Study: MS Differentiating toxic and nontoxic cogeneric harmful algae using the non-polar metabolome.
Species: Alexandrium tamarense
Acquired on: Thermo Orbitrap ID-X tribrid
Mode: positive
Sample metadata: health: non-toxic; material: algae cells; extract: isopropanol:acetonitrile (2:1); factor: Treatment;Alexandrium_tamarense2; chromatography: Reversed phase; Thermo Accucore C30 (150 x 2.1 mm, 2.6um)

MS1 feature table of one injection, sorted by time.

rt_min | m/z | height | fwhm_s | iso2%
7.57 | 975.821 | 1.7e6 | 4 | -
7.57 | 1790.432 | 8.7e5 | 3 | -
7.57 | 1475.200 | 8.4e5 | 7 | -
7.57 | 839.754 | 6.6e5 | 6 | -
7.57 | 1645.340 | 6.4e5 | 3 | -
7.57 | 1689.397 | 2.7e6 | 4 | 97
7.57 | 848.734 | 2.6e6 | 4 | -
7.57 | 1044.802 | 2.5e6 | 4 | -
7.57 | 980.770 | 1.8e6 | 4 | -
7.57 | 1563.350 | 1.7e6 | 3 | 74
7.57 | 892.797 | 1.1e6 | 4 | -
7.57 | 855.726 | 1.0e6 | 3 | -
7.57 | 1713.397 | 9.5e5 | 3 | -
7.57 | 1452.403 | 8.8e5 | 4 | 73
7.57 | 1745.371 | 6.4e5 | 4 | -
7.58 | 818.724 | 4.5e6 | 3 | 15
7.58 | 1613.366 | 3.1e6 | 3 | 62
7.58 | 1739.413 | 2.7e6 | 3 | 72
7.58 | 1663.382 | 2.2e6 | 3 | 102
7.58 | 1618.321 | 9.7e5 | 3 | 87
7.58 | 1587.351 | 9.3e5 | 3 | -
7.58 | 1694.352 | 9.1e5 | 3 | 72
7.58 | 495.441 | 8.4e5 | 4 | -
7.58 | 545.457 | 7.4e5 | 3 | -
7.59 | 884.770 | 5.5e6 | 4 | -
7.59 | 795.647 | 5.1e6 | 4 | 15
7.59 | 904.739 | 4.7e6 | 4 | 21
7.59 | 954.755 | 3.8e6 | 4 | -
7.59 | 828.708 | 2.6e6 | 8 | 15
7.59 | 869.743 | 2.6e6 | 4 | -
7.59 | 898.750 | 2.5e6 | 3 | -
7.59 | 896.770 | 1.4e6 | 4 | -
7.59 | 846.754 | 1.3e6 | 5 | -
7.59 | 1638.370 | 1.2e6 | 2 | -
7.59 | 819.647 | 1.1e6 | 4 | -
7.59 | 812.734 | 8.0e5 | 6 | -
7.59 | 772.661 | 7.6e5 | 4 | -
7.59 | 1668.337 | 6.2e5 | 3 | -
7.60 | 898.786 | 4.0e6 | 4 | 18
7.60 | 802.692 | 3.6e6 | 3 | 12
7.60 | 726.661 | 3.4e6 | 4 | -
7.60 | 752.677 | 1.9e6 | 5 | 19
7.60 | 796.739 | 1.2e6 | 2 | -
7.60 | 1109.857 | 8.2e5 | 7 | -
7.61 | 995.789 | 2.2e6 | 3 | -
7.61 | 1407.137 | 1.4e6 | 4 | 48
7.62 | 1433.153 | 5.2e6 | 4 | 40
7.62 | 1459.169 | 2.2e6 | 4 | 48
7.62 | 866.781 | 1.7e6 | 5 | 22
7.62 | 871.737 | 9.0e5 | 8 | -
7.62 | 1547.200 | 7.3e5 | 2 | -
7.62 | 1134.867 | 7.2e5 | 3 | -
7.63 | 736.718 | 4.7e6 | 4 | 16
7.63 | 900.744 | 3.0e6 | 4 | -
7.63 | 837.839 | 2.3e6 | 4 | -
7.63 | 1520.093 | 8.5e5 | 4 | -
7.64 | 1767.443 | 3.7e6 | 4 | -
7.64 | 823.823 | 2.9e6 | 4 | -
7.64 | 1792.447 | 1.4e6 | 4 | -
7.64 | 1920.510 | 6.8e5 | 3 | -
7.64 | 848.771 | 6.7e5 | 4 | -
7.65 | 1052.864 | 5.0e6 | 4 | -
7.65 | 1489.216 | 3.9e6 | 4 | 41
7.65 | 1817.460 | 3.9e6 | 3 | 70
7.65 | 920.771 | 3.1e6 | 4 | -
7.65 | 921.774 | 2.9e6 | 4 | -
7.65 | 1515.231 | 2.4e6 | 3 | 41
7.65 | 996.802 | 2.1e6 | 3 | -
7.65 | 1843.474 | 2.0e6 | 4 | -
7.65 | 1742.431 | 1.9e6 | 6 | -
7.65 | 1867.475 | 1.8e6 | 3 | 89
7.65 | 948.801 | 1.7e6 | 4 | -
7.65 | 1455.032 | 1.7e6 | 4 | 43
7.65 | 999.820 | 9.0e5 | 4 | -
7.65 | 1873.433 | 6.2e5 | 3 | -
7.65 | 1822.415 | 6.1e5 | 4 | -
7.66 | 973.725 | 2.9e6 | 5 | -
7.66 | 173.448 | 1.5e6 | 17 | -
7.66 | 1458.077 | 1.5e6 | 5 | 63
7.66 | 1893.490 | 1.1e6 | 3 | 106
7.66 | 1773.402 | 1.0e6 | 4 | -
7.67 | 947.710 | 4.9e6 | 5 | 26
7.67 | 1496.093 | 2.3e6 | 3 | 33
7.67 | 772.649 | 2.0e6 | 3 | -
7.67 | 1132.854 | 1.6e6 | 8 | -
7.67 | 899.701 | 1.1e6 | 5 | -
7.67 | 998.818 | 7.1e5 | 4 | -
7.67 | 1024.833 | 6.2e5 | 6 | -
7.67 | 762.734 | 6.1e5 | 3 | -
7.68 | 1120.833 | 2.7e6 | 3 | 34
7.68 | 778.692 | 2.3e6 | 4 | -
7.68 | 930.755 | 1.7e6 | 3 | -
7.68 | 1020.802 | 1.3e6 | 5 | -
7.68 | 1484.093 | 1.2e6 | 3 | -
7.68 | 872.770 | 9.5e5 | 4 | -
7.68 | 1526.421 | 8.5e5 | 3 | -
7.68 | 910.807 | 8.0e5 | 3 | -
7.68 | 1498.410 | 4.5e6 | 4 | -
7.68 | 845.733 | 3.6e6 | 4 | -
7.68 | 847.679 | 2.9e6 | 4 | 27
7.68 | 1692.416 | 1.7e6 | 6 | -
7.68 | 862.729 | 8.0e5 | 3 | -
7.68 | 812.713 | 8.0e5 | 4 | -
7.69 | 821.663 | 4.0e6 | 3 | 17
7.69 | 1641.397 | 2.5e6 | 6 | -
7.69 | 1572.124 | 1.9e6 | 4 | 44
7.69 | 1616.385 | 1.9e6 | 3 | -
7.69 | 788.750 | 1.6e6 | 5 | -
7.69 | 875.854 | 1.2e6 | 2 | -
7.69 | 891.785 | 1.2e6 | 4 | -
7.69 | 1038.885 | 1.2e6 | 3 | -
7.69 | 1615.382 | 1.2e6 | 4 | -
7.69 | 1110.870 | 1.1e6 | 10 | -
7.69 | 1546.108 | 1.1e6 | 3 | -
7.69 | 1647.355 | 7.7e5 | 2 | -
7.70 | 1459.031 | 1.5e6 | 4 | 52
7.71 | 896.771 | 3.3e6 | 5 | -
7.71 | 1667.412 | 2.7e6 | 4 | 70
7.71 | 874.750 | 8.4e5 | 4 | -
7.72 | 1717.429 | 3.2e6 | 4 | -
7.72 | 1743.443 | 2.7e6 | 4 | 75
7.72 | 752.692 | 1.5e6 | 4 | -
7.72 | 941.800 | 1.4e6 | 4 | -
7.72 | 940.796 | 1.3e6 | 5 | -
7.72 | 960.802 | 1.1e6 | 4 | -
7.72 | 1825.434 | 9.0e5 | 7 | -
7.73 | 804.708 | 2.6e6 | 5 | 15
7.73 | 1794.462 | 2.2e6 | 11 | -
7.73 | 998.798 | 1.4e6 | 5 | -
7.73 | 972.801 | 1.2e6 | 4 | -
7.73 | 798.719 | 1.1e6 | 3 | -
7.73 | 1591.382 | 1.1e6 | 5 | -
7.73 | 1583.334 | 9.8e5 | 3 | -
7.73 | 824.734 | 8.1e5 | 4 | -
7.73 | 1774.415 | 7.1e5 | 3 | -
7.74 | 1028.864 | 3.9e6 | 5 | 26
7.74 | 1845.491 | 3.7e6 | 4 | -
7.74 | 173.449 | 2.1e6 | 6 | -
7.74 | 573.488 | 1.6e6 | 4 | -
7.74 | 949.726 | 1.3e6 | 6 | -
7.74 | 972.837 | 1.1e6 | 4 | -
7.74 | 682.613 | 9.1e5 | 4 | -
7.74 | 983.789 | 9.0e5 | 4 | -
7.74 | 495.441 | 7.1e5 | 7 | -
7.75 | 1078.880 | 3.6e6 | 5 | 39
7.75 | 947.779 | 3.4e6 | 6 | -
7.75 | 824.771 | 3.0e6 | 5 | 17
7.75 | 854.724 | 2.9e6 | 10 | -
7.75 | 974.817 | 2.8e6 | 5 | -
7.75 | 896.760 | 2.1e6 | 5 | -
7.75 | 1643.404 | 1.6e6 | 6 | -
7.75 | 956.771 | 1.3e6 | 6 | -
7.75 | 1022.817 | 1.3e6 | 4 | -
7.75 | 1021.797 | 1.3e6 | 5 | -
7.75 | 623.504 | 1.0e6 | 4 | -
7.75 | 665.587 | 8.9e5 | 5 | -
7.75 | 1874.447 | 8.6e5 | 3 | 90
7.75 | 1851.214 | 6.3e5 | 3 | -
7.75 | 1010.817 | 6.2e5 | 6 | -
7.76 | 1895.506 | 4.6e6 | 4 | 97
7.76 | 1919.506 | 4.2e6 | 3 | 93
7.76 | 1945.522 | 2.3e6 | 3 | -
7.76 | 880.739 | 2.2e6 | 8 | -
7.76 | 999.741 | 2.2e6 | 6 | 18
7.76 | 1692.416 | 1.9e6 | 4 | -
7.76 | 894.812 | 1.5e6 | 5 | -
7.76 | 1111.873 | 1.2e6 | 6 | -
7.76 | 850.786 | 1.1e6 | 8 | -
7.76 | 959.781 | 8.4e5 | 5 | -
7.76 | 624.507 | 7.8e5 | 3 | -
7.77 | 810.755 | 5.7e6 | 5 | 21
7.77 | 173.448 | 2.1e6 | 3 | -
7.77 | 1024.833 | 2.0e6 | 4 | -
7.77 | 950.728 | 7.8e5 | 9 | -
7.77 | 1826.438 | 7.2e5 | 7 | -
7.77 | 1050.849 | 7.0e5 | 3 | -
7.78 | 1446.077 | 1.6e6 | 3 | 49
7.78 | 1000.833 | 1.0e6 | 6 | -
7.78 | 745.632 | 8.0e5 | 4 | -
7.78 | 982.785 | 8.0e5 | 8 | -
7.79 | 1134.870 | 4.6e6 | 8 | -
7.79 | 986.817 | 1.2e6 | 4 | -
7.79 | 1435.157 | 1.0e6 | 4 | -
7.79 | 672.596 | 1.0e6 | 4 | -
7.79 | 923.770 | 7.8e5 | 7 | -
7.80 | 1644.415 | 1.0e6 | 4 | -
7.80 | 1438.443 | 6.4e5 | 2 | 102
7.80 | 836.771 | 2.5e6 | 5 | 16
7.80 | 896.770 | 2.1e6 | 2 | -
7.80 | 851.789 | 8.6e5 | 4 | -
7.80 | 1567.381 | 7.4e5 | 3 | -
7.80 | 849.774 | 6.6e5 | 2 | -
7.80 | 904.739 | 6.2e5 | 3 | -
7.81 | 1572.429 | 4.0e6 | 3 | -
7.81 | 820.739 | 2.0e6 | 3 | -
7.81 | 762.734 | 9.3e5 | 3 | -
7.81 | 1617.397 | 8.1e5 | 3 | 81
7.82 | 847.679 | 3.0e6 | 4 | 13
7.82 | 1498.109 | 1.3e6 | 4 | 75
7.82 | 1698.383 | 6.4e5 | 2 | -
7.82 | 1600.442 | 6.2e5 | 4 | 70
7.82 | 978.833 | 6.1e5 | 3 | -
7.83 | 797.663 | 3.0e6 | 4 | -
7.83 | 871.758 | 1.0e6 | 3 | -
7.83 | 1047.821 | 1.0e6 | 3 | -
7.83 | 1022.890 | 8.4e5 | 5 | 28
7.84 | 928.775 | 4.5e6 | 4 | 26
7.84 | 1046.817 | 7.9e5 | 6 | -
7.84 | 1090.880 | 6.5e5 | 4 | -
7.85 | 478.389 | 3.6e6 | 6 | -
7.85 | 856.739 | 3.0e6 | 10 | -
7.85 | 1160.885 | 2.9e6 | 9 | 30
7.85 | 946.787 | 2.2e6 | 4 | -
7.85 | 492.405 | 1.6e6 | 6 | -
7.85 | 988.869 | 1.1e6 | 4 | 36
7.85 | 909.731 | 8.4e5 | 2 | -
7.86 | 1148.864 | 5.3e6 | 3 | 32
7.86 | 990.848 | 4.2e6 | 3 | 23
7.86 | 906.755 | 3.5e6 | 6 | 21
7.86 | 1004.864 | 2.3e6 | 4 | -
7.86 | 866.781 | 1.9e6 | 4 | -
7.86 | 932.770 | 1.9e6 | 7 | 26
7.86 | 974.853 | 1.8e6 | 3 | 35
7.86 | 925.726 | 1.7e6 | 3 | 29
7.86 | 975.741 | 1.7e6 | 3 | 24
7.86 | 962.875 | 1.1e6 | 3 | -
7.86 | 948.802 | 8.6e5 | 3 | -
7.86 | 1461.184 | 8.1e5 | 4 | 58
7.86 | 1488.203 | 6.4e5 | 4 | -
7.86 | 1207.967 | 6.3e5 | 4 | -
7.86 | 916.775 | 6.1e5 | 4 | -
7.87 | 1136.885 | 4.8e6 | 8 | 36
7.87 | 1040.864 | 3.1e6 | 4 | 24
7.87 | 830.724 | 2.1e6 | 4 | -
7.87 | 880.718 | 7.9e5 | 4 | -
7.87 | 1028.864 | 7.6e5 | 3 | -
7.87 | 1067.883 | 6.3e5 | 4 | -
7.88 | 946.777 | 3.6e6 | 3 | -
7.88 | 892.797 | 3.4e6 | 5 | -
7.88 | 849.694 | 3.4e6 | 6 | 29
7.88 | 1054.880 | 1.7e6 | 4 | -
7.88 | 1072.833 | 1.7e6 | 4 | 34
7.88 | 1014.849 | 1.6e6 | 3 | -
7.88 | 1847.506 | 9.5e5 | 3 | 66
7.89 | 847.749 | 4.8e6 | 5 | -
7.89 | 876.765 | 2.9e6 | 4 | 28
7.89 | 900.802 | 1.8e6 | 4 | -
7.89 | 545.456 | 8.6e5 | 4 | -
7.89 | 1593.398 | 8.3e5 | 2 | -
7.89 | 886.786 | 6.2e5 | 4 | -
7.90 | 874.786 | 1.9e6 | 4 | -
7.90 | 1651.388 | 1.3e6 | 4 | -
7.90 | 859.750 | 1.0e6 | 4 | -
7.90 | 1796.479 | 8.4e5 | 2 | -
7.90 | 573.488 | 8.2e5 | 5 | -
7.90 | 935.781 | 7.6e5 | 4 | -
7.90 | 1624.368 | 7.5e5 | 5 | 83
7.90 | 1650.384 | 7.3e5 | 4 | -
7.90 | 885.766 | 6.6e5 | 3 | -
7.91 | 1771.475 | 5.6e6 | 6 | 79
7.91 | 922.786 | 4.0e6 | 3 | -
7.91 | 523.472 | 1.8e6 | 4 | -
7.91 | 1700.399 | 1.8e6 | 4 | 69
7.91 | 950.817 | 1.6e6 | 6 | -
7.91 | 549.488 | 1.1e6 | 4 | -
7.91 | 1724.400 | 8.7e5 | 5 | -
7.91 | 926.781 | 3.2e6 | 4 | 24
7.91 | 1643.413 | 1.5e6 | 4 | -
7.91 | 1486.109 | 1.5e6 | 4 | 59
7.91 | 1060.854 | 9.5e5 | 6 | -
7.91 | 910.786 | 8.7e5 | 4 | -
7.91 | 860.770 | 6.2e5 | 5 | -
7.92 | 899.710 | 5.5e6 | 7 | 23
7.92 | 857.743 | 1.8e6 | 3 | -
7.92 | 173.448 | 1.7e6 | 5 | -
7.92 | 1674.383 | 1.6e6 | 3 | 73
7.92 | 925.805 | 1.2e6 | 6 | -
7.92 | 848.762 | 1.2e6 | 5 | -
7.92 | 840.765 | 7.3e5 | 7 | -
7.93 | 980.855 | 3.1e6 | 6 | -
7.93 | 1750.415 | 1.2e6 | 4 | 76
7.93 | 1693.429 | 1.1e6 | 4 | -
7.93 | 1725.402 | 1.1e6 | 4 | 93
7.93 | 1756.484 | 6.5e5 | 3 | -
7.94 | 780.708 | 3.2e6 | 4 | -
7.94 | 754.692 | 3.0e6 | 4 | -
7.94 | 1475.200 | 2.6e6 | 4 | 46
7.94 | 1749.479 | 2.2e6 | 5 | -
7.94 | 1673.449 | 2.2e6 | 6 | -
7.94 | 1575.164 | 9.3e5 | 3 | -
7.94 | 1514.460 | 7.5e5 | 3 | -
7.94 | 1782.499 | 6.8e5 | 4 | -
7.94 | 1039.888 | 6.0e5 | 8 | -
7.95 | 1646.447 | 3.4e6 | 3 | -
7.95 | 1797.491 | 2.0e6 | 4 | -
7.95 | 1501.216 | 1.2e6 | 6 | 60
7.96 | 790.765 | 3.9e6 | 4 | 20
7.96 | 764.749 | 3.5e6 | 4 | 17
7.96 | 1775.497 | 2.9e6 | 7 | -
7.96 | 1808.513 | 1.2e6 | 2 | -
7.97 | 1174.880 | 3.2e6 | 4 | 44
7.97 | 877.870 | 2.0e6 | 4 | -
7.97 | 536.438 | 1.3e6 | 4 | -
7.97 | 1024.869 | 1.3e6 | 3 | -
7.97 | 1112.885 | 8.8e5 | 13 | 51
7.97 | 686.611 | 7.6e5 | 3 | -
7.98 | 1031.883 | 2.2e6 | 4 | -
7.98 | 899.789 | 2.1e6 | 3 | -
7.98 | 949.795 | 2.0e6 | 4 | -
7.98 | 851.854 | 1.9e6 | 4 | 20
7.98 | 932.770 | 1.7e6 | 4 | -
7.98 | 1000.869 | 1.7e6 | 4 | -
7.98 | 976.833 | 1.5e6 | 3 | -
7.98 | 392.288 | 1.2e6 | 12 | -
7.98 | 891.886 | 1.1e6 | 4 | -
7.98 | 865.870 | 1.1e6 | 4 | -
7.98 | 1038.885 | 1.1e6 | 4 | -
7.98 | 1849.521 | 1.1e6 | 4 | 86
7.98 | 1014.885 | 9.5e5 | 4 | -
7.98 | 1828.461 | 8.9e5 | 3 | 94
7.99 | 1162.901 | 4.9e6 | 8 | -
7.99 | 1774.493 | 4.1e6 | 8 | -
7.99 | 1016.864 | 4.1e6 | 4 | 36
7.99 | 1823.506 | 3.3e6 | 4 | 79
7.99 | 1040.864 | 2.2e6 | 4 | 32
7.99 | 1030.880 | 2.1e6 | 4 | -
7.99 | 951.741 | 1.5e6 | 5 | -
7.99 | 854.760 | 1.5e6 | 4 | -
7.99 | 1779.449 | 1.2e6 | 6 | -
7.99 | 974.817 | 1.2e6 | 3 | -
7.99 | 962.817 | 7.0e5 | 6 | -
8.00 | 1055.883 | 1.3e6 | 3 | -
8.00 | 1873.522 | 7.2e5 | 2 | 94
8.00 | 807.727 | 6.3e5 | 10 | -
8.01 | 975.741 | 1.1e6 | 4 | 40
8.01 | 1776.501 | 1.1e6 | 7 | -
8.01 | 1383.032 | 8.7e5 | 3 | 67
8.02 | 478.389 | 3.5e6 | 11 | -
8.02 | 1778.443 | 1.1e6 | 8 | -
8.02 | 902.760 | 9.5e5 | 3 | -
8.02 | 1167.856 | 7.5e5 | 6 | -
8.02 | 898.786 | 3.2e6 | 7 | -
8.02 | 1186.901 | 2.0e6 | 8 | -
8.03 | 849.694 | 4.5e6 | 4 | 30
8.03 | 1138.901 | 3.7e6 | 9 | -
8.03 | 899.789 | 3.2e6 | 4 | -
8.03 | 806.724 | 1.4e6 | 9 | -
8.03 | 901.726 | 1.2e6 | 4 | -
8.03 | 1574.161 | 8.7e5 | 8 | -
8.03 | 1062.870 | 7.3e5 | 4 | -
8.04 | 1724.474 | 4.7e6 | 6 | 23
8.04 | 1697.460 | 4.1e6 | 3 | 89
8.04 | 1600.177 | 4.1e6 | 4 | 53
8.04 | 1671.444 | 2.1e6 | 6 | -
8.04 | 980.864 | 2.1e6 | 4 | 29
8.04 | 1749.483 | 1.9e6 | 6 | 43
8.04 | 1500.124 | 1.7e6 | 5 | 45
8.04 | 1728.430 | 1.1e6 | 3 | 60
8.04 | 1702.415 | 9.6e5 | 4 | -
8.04 | 1677.402 | 7.6e5 | 3 | -
8.04 | 1258.994 | 6.6e5 | 8 | -
8.04 | 885.765 | 6.4e5 | 6 | -
8.04 | 884.771 | 6.4e5 | 4 | -
8.05 | 967.852 | 3.7e6 | 4 | 14
8.05 | 966.848 | 3.6e6 | 4 | -
8.05 | 1759.511 | 8.7e5 | 2 | 70
8.05 | 901.805 | 7.6e5 | 3 | -
8.05 | 934.823 | 7.6e5 | 5 | -
8.06 | 976.869 | 5.5e6 | 3 | 21
8.06 | 964.833 | 4.5e6 | 4 | -
8.06 | 972.802 | 4.3e6 | 5 | 25
8.06 | 852.765 | 3.1e6 | 4 | 19
8.06 | 858.755 | 2.7e6 | 6 | 19
8.06 | 990.885 | 2.5e6 | 4 | 30
8.06 | 934.786 | 1.3e6 | 4 | 26
8.06 | 1809.527 | 1.3e6 | 3 | 105
8.06 | 899.710 | 1.0e6 | 4 | -
8.06 | 911.747 | 9.2e5 | 3 | -
8.06 | 1270.974 | 6.7e5 | 4 | 67
8.06 | 1012.869 | 6.4e5 | 4 | -
8.07 | 1040.901 | 4.8e6 | 4 | 28
8.07 | 978.848 | 2.7e6 | 4 | -
8.07 | 961.762 | 1.9e6 | 4 | 25
8.07 | 984.838 | 1.3e6 | 4 | 28
8.07 | 1860.547 | 8.3e5 | 3 | -
8.08 | 1783.512 | 1.0e6 | 3 | 84
8.08 | 1626.385 | 8.2e5 | 3 | 49
8.08 | 1683.481 | 7.9e5 | 3 | -
8.08 | 826.750 | 7.9e5 | 4 | -
8.09 | 882.755 | 5.5e6 | 7 | 19
8.09 | 1722.466 | 5.3e6 | 4 | -
8.09 | 908.770 | 5.0e6 | 6 | -
8.09 | 832.739 | 4.5e6 | 5 | 19
8.09 | 1621.428 | 3.0e6 | 3 | 65
8.09 | 1733.496 | 2.4e6 | 4 | 67
8.09 | 1720.466 | 2.3e6 | 4 | -
8.09 | 1647.444 | 2.1e6 | 4 | -
8.09 | 707.634 | 1.7e6 | 4 | -
8.09 | 1707.481 | 1.4e6 | 3 | 65
8.09 | 549.488 | 1.2e6 | 4 | -
